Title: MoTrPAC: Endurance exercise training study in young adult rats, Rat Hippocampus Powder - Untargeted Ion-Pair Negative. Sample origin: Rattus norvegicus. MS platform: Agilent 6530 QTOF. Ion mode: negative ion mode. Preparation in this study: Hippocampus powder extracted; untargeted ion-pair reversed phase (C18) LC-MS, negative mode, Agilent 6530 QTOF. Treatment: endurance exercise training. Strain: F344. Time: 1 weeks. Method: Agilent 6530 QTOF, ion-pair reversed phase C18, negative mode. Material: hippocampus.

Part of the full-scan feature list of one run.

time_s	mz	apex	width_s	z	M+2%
413	143.047	3.3e3	11	-	-
413	128.035	2.1e3	12	-	-
414	1122.772	4.7e3	7	2	-
414	254.078	4.0e3	7	-	-
414	920.242	3.6e3	7	1	-
414	1040.202	3.4e3	11	1	39
414	1084.777	3.3e3	7	2	-
414	982.172	2.2e3	12	-	-
414	1093.255	1.9e3	8	2	-
414	330.057	1.6e3	12	-	-
415	671.076	5.2e3	12	-	-
415	734.121	3.4e3	12	-	-
415	1037.198	3.4e3	11	-	-
415	653.113	2.8e3	11	-	-
415	1189.761	2.4e3	9	2	-
415	1129.779	2.2e3	4	2	-
415	967.208	1.7e3	10	-	-
415	1018.225	1.7e3	7	-	-
415	228.099	1.7e3	6	-	-
415	1152.749	1.6e3	8	-	-
415	129.021	1.6e3	8	-	-
415	837.165	1.6e3	10	-	-
415	767.059	1.5e3	11	-	-
415	1178.767	1.4e3	7	1	-
415	781.071	1.1e3	4	-	-
415	1039.194	1.1e3	10	-	-
416	998.145	5.2e3	11	1	62
416	1140.774	3.1e3	5	2	-
416	1054.215	2.7e3	6	1	-
416	612.065	2.4e3	9	-	-
416	508.101	2.3e3	12	-	-
416	1151.763	1.6e3	6	-	-
416	475.985	1.4e3	9	-	-
416	1110.140	1.3e3	5	-	-
416	1097.124	1.2e3	6	-	-
417	552.044	4.6e3	8	-	-
417	166.018	4.5e3	8	-	-
417	941.128	3.3e3	9	1	-
417	1070.184	3.1e3	5	1	-
417	1188.193	2.2e3	6	1	-
417	666.076	2.1e3	11	-	-
417	473.989	2.0e3	7	-	-
417	1064.184	1.9e3	9	-	-
417	498.056	1.9e3	16	-	-
417	936.197	1.8e3	7	-	-
417	338.067	1.3e3	8	-	-
418	1092.169	3.3e3	7	1	-
418	749.092	3.2e3	9	-	-
418	730.112	3.2e3	15	-	-
418	805.140	2.7e3	8	1	-
418	288.121	2.6e3	8	-	-
418	803.052	2.0e3	6	-	-
418	1059.179	1.8e3	9	1	-
418	1114.146	1.8e3	7	-	-
418	1132.122	1.8e3	8	-	-
418	979.086	1.6e3	8	-	-
418	585.982	1.5e3	8	-	-
418	595.204	1.5e3	6	-	-
418	1038.202	1.4e3	11	-	-
418	361.996	1.3e3	14	-	-
418	861.078	1.2e3	7	-	-
419	897.075	5.3e3	6	1	26
419	617.185	4.0e3	3	-	-
419	1098.180	3.6e3	8	1	32
419	755.101	3.5e3	13	1	-
419	316.097	3.3e3	7	-	-
419	753.182	2.8e3	6	-	-
419	448.113	2.7e3	7	-	-
419	875.090	2.5e3	7	-	-
419	360.087	1.9e3	10	-	-
419	746.038	1.9e3	8	-	-
419	611.145	1.7e3	24	-	-
419	937.030	1.7e3	6	-	-
419	995.056	1.7e3	4	-	-
419	915.049	1.4e3	8	-	-
419	486.047	1.3e3	10	-	-
419	1084.168	1.3e3	9	-	-
419	607.964	1.1e3	8	-	-
419	553.994	1.1e3	8	-	-
420	686.019	5.0e3	8	1	-
420	446.098	4.7e3	8	-	-
420	903.095	4.1e3	8	1	-
420	456.018	3.8e3	9	1	-
420	1031.988	3.8e3	13	1	-
420	1015.087	3.5e3	7	1	-
420	865.159	3.3e3	5	-	-
420	672.003	3.1e3	8	-	-
420	538.026	2.9e3	11	-	-
420	589.994	2.8e3	8	-	-
420	210.911	2.8e3	13	-	-
420	680.000	2.8e3	7	-	-
420	785.082	2.6e3	9	-	-
420	791.098	2.5e3	6	-	-
420	701.985	2.5e3	6	-	-
420	1031.051	2.3e3	6	-	-
420	356.953	2.0e3	11	-	-
420	919.056	1.8e3	5	-	-
420	1009.064	1.8e3	6	-	-
420	1037.068	1.7e3	6	-	-
420	887.143	1.7e3	5	-	-
